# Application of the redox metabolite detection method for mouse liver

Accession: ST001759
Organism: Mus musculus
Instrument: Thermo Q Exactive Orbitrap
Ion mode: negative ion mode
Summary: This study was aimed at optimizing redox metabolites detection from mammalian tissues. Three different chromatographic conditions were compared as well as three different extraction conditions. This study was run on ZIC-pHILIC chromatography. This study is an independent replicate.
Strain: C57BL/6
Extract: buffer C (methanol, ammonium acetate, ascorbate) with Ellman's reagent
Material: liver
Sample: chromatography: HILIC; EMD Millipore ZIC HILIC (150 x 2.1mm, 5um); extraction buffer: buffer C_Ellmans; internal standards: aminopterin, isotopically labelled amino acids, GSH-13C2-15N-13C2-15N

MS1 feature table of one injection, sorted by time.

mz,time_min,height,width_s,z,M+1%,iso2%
166.985,3.21,4.9e4,39,-,-,-
91.040,3.21,3.9e4,44,-,-,-
71.014,3.21,3.8e4,9,-,-,-
414.920,3.21,3.1e4,11,-,-,-
160.062,3.21,3.0e4,6,-,-,-
344.036,3.21,2.6e4,4,-,-,-
121.997,3.21,2.4e4,10,-,-,-
366.969,3.21,2.4e4,9,-,-,-
224.986,3.21,2.3e4,4,-,-,-
327.072,3.23,9.8e4,15,1,18,-
168.966,3.23,7.4e4,21,-,-,-
167.989,3.23,6.4e4,13,-,-,-
320.973,3.23,5.8e4,13,-,-,-
216.933,3.23,5.1e4,22,-,-,-
162.993,3.23,3.9e4,58,-,-,-
500.921,3.23,3.9e4,9,-,-,-
179.056,3.23,3.9e4,16,-,-,-
204.913,3.23,3.8e4,41,-,-,-
400.949,3.23,3.3e4,16,-,-,-
141.056,3.23,2.8e4,9,-,-,-
114.020,3.23,2.6e4,9,-,-,-
179.989,3.26,1.9e5,73,-,-,-
152.971,3.26,1.9e5,25,-,-,-
396.999,3.26,9.8e4,21,-,-,-
180.996,3.26,9.5e4,63,-,-,-
150.986,3.26,6.3e4,15,-,-,-
404.193,3.26,4.0e4,12,-,-,-
275.987,3.26,3.8e4,9,-,-,-
337.206,3.26,3.6e4,7,-,-,-
200.966,3.26,3.2e4,7,-,-,-
249.171,3.26,3.2e4,3,-,-,-
554.884,3.26,2.7e4,10,-,-,-
240.001,3.26,2.6e4,12,-,-,-
426.881,3.26,2.4e4,7,-,-,-
694.894,3.28,4.0e4,12,1,59,-
122.995,3.28,1.8e5,61,-,-,-
526.862,3.28,1.7e5,15,-,-,-
172.958,3.28,1.1e5,38,-,-,-
149.000,3.28,8.8e4,7,-,-,-
133.994,3.28,8.6e4,50,-,-,-
131.035,3.28,4.4e4,6,-,-,-
528.859,3.28,4.3e4,4,-,-,-
392.986,3.28,4.1e4,15,-,-,-
105.976,3.28,3.4e4,7,-,-,-
321.211,3.28,3.0e4,6,-,-,-
144.067,3.31,3.1e5,15,-,-,-
134.047,3.31,2.9e5,18,-,-,-
167.994,3.31,9.8e4,16,-,-,-
149.994,3.31,8.7e4,66,-,-,-
266.151,3.31,6.1e4,3,-,-,-
220.147,3.31,5.3e4,9,-,-,-
426.890,3.31,5.3e4,4,-,-,-
166.985,3.31,5.2e4,6,-,-,-
154.087,3.31,5.1e4,6,-,-,-
244.985,3.31,4.3e4,6,-,-,-
166.023,3.31,3.8e4,13,-,-,-
298.156,3.31,3.3e4,4,-,-,-
269.080,3.31,3.0e4,18,-,-,-
234.158,3.31,2.5e4,3,-,-,-
398.001,3.31,2.4e4,3,-,-,-
322.980,3.33,3.6e4,12,-,-,-
152.982,3.33,7.6e4,6,-,-,-
127.968,3.33,5.7e4,10,-,-,-
464.893,3.33,5.2e4,7,-,-,-
672.910,3.33,4.0e4,15,-,-,-
371.067,3.33,4.0e4,4,-,-,-
422.941,3.33,4.0e4,4,-,-,-
414.920,3.33,3.1e4,3,-,-,-
269.212,3.33,3.0e4,4,-,-,-
426.913,3.36,2.0e5,12,-,-,-
856.885,3.36,1.0e5,9,-,-,-
878.866,3.36,7.9e4,6,-,-,-
157.962,3.36,6.0e4,9,-,-,-
248.079,3.36,5.8e4,7,-,-,-
563.916,3.36,5.4e4,10,-,-,-
427.970,3.36,5.0e4,4,-,-,-
309.280,3.36,3.5e4,4,-,-,-
258.977,3.36,3.0e4,3,-,-,-
854.887,3.38,3.2e5,12,-,-,-
876.869,3.38,2.4e5,10,-,-,-
101.061,3.38,2.3e5,141,-,-,-
170.009,3.38,2.0e5,15,-,-,-
139.963,3.38,1.9e5,15,-,-,-
129.019,3.38,1.7e5,28,-,-,-
426.976,3.38,1.5e5,9,-,-,-
430.940,3.38,1.1e5,11,-,-,-
488.912,3.38,8.5e4,11,-,-,-
428.902,3.38,7.4e4,6,-,-,-
375.940,3.38,6.4e4,13,-,-,-
145.051,3.38,6.3e4,9,-,-,-
431.932,3.38,6.1e4,12,-,-,-
426.985,3.38,4.5e4,9,-,-,-
454.317,3.38,4.5e4,4,-,-,-
98.991,3.38,4.4e4,9,-,-,-
268.236,3.38,3.5e4,6,-,-,-
262.962,3.38,3.3e4,10,-,-,-
341.957,3.38,3.0e4,6,-,-,-
114.968,3.41,3.3e5,18,-,-,-
212.965,3.41,1.9e5,13,-,-,-
184.952,3.41,1.6e5,12,-,-,-
426.898,3.41,1.1e5,7,-,-,-
95.014,3.41,1.1e5,13,-,-,-
113.960,3.41,1.1e5,15,-,-,-
527.864,3.41,3.8e4,12,-,-,-
241.144,3.41,3.6e4,10,-,-,-
339.961,3.43,2.2e5,15,1,19,-
520.963,3.43,4.4e4,6,-,-,-
693.096,3.43,2.6e4,10,-,-,-
302.967,3.43,1.9e5,9,-,-,-
183.066,3.43,1.7e5,18,-,-,-
153.007,3.43,1.5e5,18,-,-,-
153.988,3.43,1.4e5,12,-,-,-
190.970,3.43,9.7e4,6,-,-,-
231.955,3.43,5.3e4,10,-,-,-
269.050,3.43,4.9e4,4,-,-,-
185.960,3.46,3.4e5,18,-,-,-
430.928,3.46,3.4e5,19,-,-,-
261.958,3.46,2.9e5,15,-,-,-
340.953,3.46,2.9e5,15,-,-,-
122.995,3.46,2.0e5,9,-,-,-
105.022,3.46,1.9e5,15,-,-,-
96.977,3.46,1.5e5,31,-,-,-
141.955,3.46,1.4e5,12,-,-,-
335.946,3.46,1.1e5,9,-,-,-
109.987,3.46,1.0e5,9,-,-,-
308.959,3.46,9.0e4,6,-,-,-
309.174,3.46,7.0e4,3,-,-,-
230.962,3.46,6.6e4,6,-,-,-
229.980,3.46,6.3e4,6,-,-,-
294.181,3.46,6.0e4,4,-,-,-
239.059,3.46,4.7e4,3,-,-,-
311.296,3.46,4.6e4,4,-,-,-
844.896,3.48,2.4e5,7,-,-,-
293.953,3.48,1.3e5,3,-,-,-
417.951,3.48,8.1e4,7,-,-,-
138.968,3.51,3.1e5,13,-,-,-
531.943,3.51,2.0e5,14,-,-,-
290.957,3.51,1.8e5,6,-,-,-
117.019,3.51,1.8e5,42,-,-,-
384.944,3.51,1.8e5,4,-,-,-
312.172,3.51,1.4e5,4,-,-,-
291.949,3.51,1.3e5,6,-,-,-
297.047,3.51,1.1e5,4,-,-,-
111.986,3.51,1.1e5,10,-,-,-
155.988,3.51,1.0e5,7,-,-,-
233.976,3.53,1.4e5,3,-,-,-
394.757,3.53,1.4e5,3,-,-,-
264.161,3.55,1.4e5,4,-,-,-
152.982,3.56,2.2e5,6,-,-,-
494.890,3.58,3.3e5,13,-,-,-
273.968,3.58,2.1e5,3,-,-,-
432.921,3.58,2.0e5,4,-,-,-
618.956,3.58,1.7e5,9,-,-,-
87.996,3.60,2.4e5,6,-,-,-
661.122,3.65,1.7e5,17,-,-,-
394.756,3.65,2.5e5,10,-,-,-
395.995,3.70,3.4e5,9,-,-,-
258.483,3.89,2.5e5,18,-,-,-
395.177,4.19,3.2e5,5,-,-,-
394.755,4.24,2.4e5,4,-,-,-
284.267,4.24,2.2e5,4,-,-,-
494.891,4.26,3.1e5,22,-,-,-
87.045,4.26,2.9e5,210,-,-,-
834.903,4.26,2.7e5,18,-,-,-
257.955,4.26,2.5e5,3,-,-,-
306.967,4.26,2.3e5,9,-,-,-
228.205,4.26,1.5e5,6,-,-,-
417.950,4.26,1.3e5,4,-,-,-
286.971,4.26,1.1e5,7,-,-,-
372.957,4.29,1.1e5,15,-,-,-
278.984,4.29,1.0e5,6,-,-,-
507.951,4.29,7.3e4,7,-,-,-
584.977,4.31,3.4e5,16,1,29,-
117.019,4.31,2.5e5,25,-,-,-
394.915,4.31,1.6e5,9,-,-,-
110.976,4.31,1.2e5,9,-,-,-
322.989,4.31,7.6e4,3,-,-,-
237.125,4.34,1.7e5,9,-,-,-
154.993,4.34,1.1e5,10,-,-,-
261.990,4.34,9.4e4,6,-,-,-
382.965,4.34,7.9e4,7,-,-,-
506.948,4.36,3.5e5,13,-,-,-
174.002,4.36,1.1e5,24,-,-,-
432.921,4.38,6.9e4,13,-,-,-
258.092,4.39,9.2e4,3,-,-,-
227.071,4.39,9.1e4,6,-,-,-
395.174,4.39,6.7e4,9,-,-,-
225.186,4.39,5.7e4,3,-,-,-
129.092,4.41,2.2e5,257,-,-,-
428.933,4.41,1.6e5,16,-,-,-
116.929,4.41,1.0e5,24,-,-,-
191.020,4.41,9.5e4,7,-,-,-
395.008,4.44,2.0e5,7,-,-,-
157.087,4.44,1.3e5,7,-,-,-
394.901,4.44,7.8e4,4,-,-,-
335.017,4.44,6.0e4,9,-,-,-
350.964,4.44,6.0e4,6,-,-,-
235.121,4.44,5.5e4,4,-,-,-
395.023,4.46,1.4e5,4,-,-,-
173.007,4.46,1.2e5,9,-,-,-
257.955,4.46,1.1e5,5,-,-,-
101.024,4.46,1.0e5,12,-,-,-
258.012,4.46,7.8e4,4,-,-,-
161.009,4.46,7.2e4,7,-,-,-
309.174,4.46,7.0e4,12,-,-,-
126.968,4.46,6.5e4,7,-,-,-
91.773,4.46,5.7e4,6,-,-,-
223.028,4.46,5.1e4,10,-,-,-
95.980,4.49,2.0e5,21,-,-,-
472.942,4.49,9.1e4,6,-,-,-
231.012,4.49,8.3e4,4,-,-,-
532.946,4.49,5.6e4,7,-,-,-
137.941,4.51,1.2e5,48,-,-,-
553.004,4.51,1.0e5,17,-,-,-
154.087,4.51,7.4e4,16,-,-,-
213.186,4.51,7.2e4,9,-,-,-
495.891,4.51,5.5e4,13,-,-,-
257.240,4.51,5.1e4,6,-,-,-
241.974,4.51,5.0e4,4,-,-,-
282.252,4.53,3.3e5,87,-,-,-
394.923,4.53,1.1e5,6,-,-,-
145.051,4.53,6.3e4,6,-,-,-
229.980,4.53,5.9e4,6,-,-,-
228.996,4.53,5.4e4,9,-,-,-
292.965,4.53,4.4e4,4,-,-,-
461.983,4.53,3.6e4,7,-,-,-
316.040,4.56,1.2e5,12,-,-,-
629.150,4.56,7.5e4,18,-,-,-
84.331,4.56,7.4e4,9,-,-,-
418.942,4.56,5.9e4,7,-,-,-
258.092,4.56,5.8e4,10,-,-,-
123.902,4.56,5.8e4,10,-,-,-
394.877,4.56,5.6e4,9,-,-,-
259.970,4.56,4.9e4,13,-,-,-
257.970,4.58,3.5e5,12,-,-,-
273.998,4.58,3.0e5,19,-,-,-
166.018,4.58,2.0e5,19,-,-,-
277.018,4.58,1.4e5,20,-,-,-
230.019,4.58,1.1e5,5,-,-,-
280.236,4.58,1.0e5,6,-,-,-
235.121,4.58,8.7e4,9,-,-,-
214.987,4.58,8.6e4,25,-,-,-
84.332,4.58,8.2e4,24,-,-,-
244.007,4.58,5.5e4,4,-,-,-
274.993,4.58,5.0e4,4,-,-,-
462.919,4.58,4.9e4,21,-,-,-
286.971,4.58,3.7e4,4,-,-,-
248.003,4.58,3.5e4,4,-,-,-
278.012,4.60,8.9e4,17,-,-,-
661.122,4.61,3.3e5,6,-,-,-
721.160,4.61,3.0e5,6,-,-,-
293.176,4.61,2.8e5,25,-,-,-
326.188,4.61,2.5e5,3,-,-,-
98.743,4.61,2.5e5,30,-,-,-
297.153,4.61,1.9e5,6,-,-,-
267.233,4.61,1.9e5,7,-,-,-
689.156,4.61,1.5e5,3,-,-,-
261.973,4.61,1.4e5,5,-,-,-
284.268,4.61,1.3e5,19,-,-,-
254.221,4.61,1.3e5,12,-,-,-
164.989,4.61,1.2e5,24,-,-,-
95.014,4.61,1.0e5,25,-,-,-
306.967,4.61,9.5e4,18,-,-,-
94.996,4.61,9.2e4,15,-,-,-
307.004,4.61,7.4e4,3,-,-,-
459.327,4.61,6.9e4,34,-,-,-
266.151,4.61,6.6e4,6,-,-,-
689.188,4.61,6.6e4,4,-,-,-
171.066,4.61,6.2e4,6,-,-,-
154.993,4.61,6.1e4,6,-,-,-
270.252,4.61,6.1e4,6,-,-,-
278.983,4.61,5.0e4,4,-,-,-
675.172,4.61,4.8e4,12,-,-,-
561.991,4.63,9.4e4,17,-,-,-
320.007,4.63,6.9e4,15,-,-,-
530.018,4.63,7.4e4,6,-,-,-
82.996,4.63,6.4e4,7,-,-,-
586.986,4.63,4.3e4,12,-,-,-
241.145,4.63,4.3e4,7,-,-,-
385.979,4.63,3.8e4,16,-,-,-
425.989,4.65,5.3e4,17,-,-,-
780.952,4.66,1.9e5,25,-,-,-
258.000,4.66,1.8e5,7,-,-,-
181.051,4.66,1.6e5,21,-,-,-
199.022,4.66,1.4e5,25,-,-,-
180.993,4.66,1.2e5,19,-,-,-
235.170,4.66,1.2e5,19,-,-,-
122.001,4.66,1.1e5,19,-,-,-
274.006,4.66,1.0e5,16,-,-,-
154.981,4.66,1.0e5,18,-,-,-
84.332,4.66,9.6e4,13,-,-,-
283.256,4.66,5.9e4,7,-,-,-
305.212,4.66,5.0e4,12,-,-,-
261.010,4.66,4.4e4,7,-,-,-
311.995,4.66,3.8e4,7,-,-,-
384.975,4.68,2.5e5,23,-,-,-
196.040,4.68,2.5e5,22,-,-,-
214.009,4.68,1.3e5,18,-,-,-
157.087,4.68,1.3e5,180,-,-,-
123.009,4.68,1.3e5,27,-,-,-
207.045,4.68,1.1e5,19,-,-,-
187.022,4.68,1.1e5,16,-,-,-
495.892,4.68,6.7e4,10,-,-,-
290.013,4.68,6.0e4,6,-,-,-
424.967,4.68,5.1e4,10,-,-,-
239.140,4.68,4.7e4,7,-,-,-
454.317,4.68,3.7e4,7,-,-,-
171.103,4.71,1.5e5,275,-,-,-
196.984,4.71,1.4e5,70,-,-,-
185.155,4.71,1.3e5,253,-,-,-
261.150,4.71,1.3e5,34,-,-,-
133.087,4.71,1.2e5,66,-,-,-
227.071,4.71,9.0e4,4,-,-,-
122.025,4.71,7.9e4,40,-,-,-
161.046,4.71,7.7e4,9,-,-,-
88.004,4.71,7.1e4,24,-,-,-
145.051,4.71,7.0e4,6,-,-,-
499.971,4.71,6.4e4,19,-,-,-
367.359,4.71,6.0e4,6,-,-,-
91.773,4.71,3.8e4,6,-,-,-
185.112,4.73,1.6e5,282,-,-,-
98.025,4.73,6.7e4,57,-,-,-
76.970,4.76,3.1e5,80,-,-,-
166.054,4.76,2.4e5,257,-,-,-
257.993,4.76,2.3e5,7,1,14,-
721.160,4.76,1.7e5,7,-,-,-
394.923,4.76,1.4e5,7,-,-,-
662.125,4.76,1.1e5,4,-,-,-
211.010,4.76,1.0e5,22,-,-,-
395.015,4.76,8.4e4,8,-,-,-
90.971,4.76,7.6e4,9,-,-,-
239.202,4.76,6.8e4,5,-,-,-
75.009,4.76,6.3e4,13,-,-,-
532.946,4.76,6.0e4,7,-,-,-
395.055,4.76,5.4e4,4,-,-,-
87.996,4.76,5.3e4,7,-,-,-
690.158,4.76,3.6e4,4,-,-,-
249.150,4.78,9.6e4,7,-,-,-
288.917,4.78,9.1e4,33,-,-,-
185.969,4.78,7.8e4,31,-,-,-
394.901,4.78,5.7e4,3,-,-,-
270.252,4.78,4.3e4,16,-,-,-
311.995,4.78,4.0e4,3,-,-,-
129.056,4.81,1.1e5,269,-,-,-
162.958,4.81,8.1e4,42,-,-,-
167.005,4.81,6.0e4,10,-,-,-
232.993,4.81,5.9e4,9,-,-,-
137.967,4.81,5.5e4,7,-,-,-
229.010,4.81,5.3e4,7,-,-,-
123.986,4.81,5.2e4,9,-,-,-
255.045,4.81,5.0e4,12,-,-,-
309.280,4.81,2.5e4,19,-,-,-
96.977,4.83,1.5e5,82,-,-,-
116.929,4.83,7.8e4,108,-,-,-
84.009,4.83,7.2e4,16,-,-,-
395.995,4.83,6.8e4,9,-,-,-
147.045,4.83,6.7e4,7,-,-,-
232.986,4.83,6.2e4,5,-,-,-
134.007,4.83,5.8e4,6,-,-,-
367.358,4.83,5.4e4,7,-,-,-
102.056,4.83,5.4e4,6,-,-,-
802.934,4.83,5.2e4,7,-,-,-
185.082,4.83,4.1e4,6,-,-,-
394.877,4.83,2.9e4,7,-,-,-
239.060,4.86,6.7e4,18,-,-,-
197.977,4.86,5.7e4,6,-,-,-
223.028,4.86,5.4e4,10,-,-,-
229.980,4.86,4.6e4,3,-,-,-
276.009,4.86,4.0e4,9,-,-,-
257.240,4.86,3.9e4,10,-,-,-
283.256,4.86,3.7e4,3,-,-,-
228.996,4.86,3.7e4,9,-,-,-
149.097,4.86,3.6e4,9,-,-,-
205.160,4.88,1.2e5,203,-,-,-
168.984,4.88,6.6e4,10,-,-,-
177.979,4.88,6.3e4,12,-,-,-
395.176,4.88,4.4e4,12,-,-,-
103.999,4.88,4.3e4,15,-,-,-
226.009,4.88,3.0e4,4,-,-,-
625.952,4.88,2.9e4,10,-,-,-
394.872,4.88,2.7e4,10,-,-,-
395.940,4.90,3.8e4,9,-,-,-
174.099,4.91,2.7e5,16,-,-,-
257.996,4.91,2.4e5,22,-,-,-
123.994,4.91,5.8e4,19,-,-,-
394.758,4.91,5.3e4,4,-,-,-
306.967,4.91,4.4e4,3,-,-,-
221.182,4.91,4.3e4,7,-,-,-
170.028,4.91,4.3e4,6,-,-,-
220.147,4.91,4.1e4,12,-,-,-
327.180,4.91,3.8e4,6,-,-,-
278.983,4.91,3.7e4,4,-,-,-
130.931,4.91,3.2e4,7,-,-,-
268.236,4.91,3.0e4,6,-,-,-
461.982,4.91,2.7e4,9,-,-,-
243.062,4.93,2.1e5,17,-,-,-
153.992,4.93,1.8e5,6,-,-,-
74.991,4.93,6.7e4,43,-,-,-
225.186,4.93,6.5e4,10,-,-,-
88.040,4.93,6.2e4,34,-,-,-
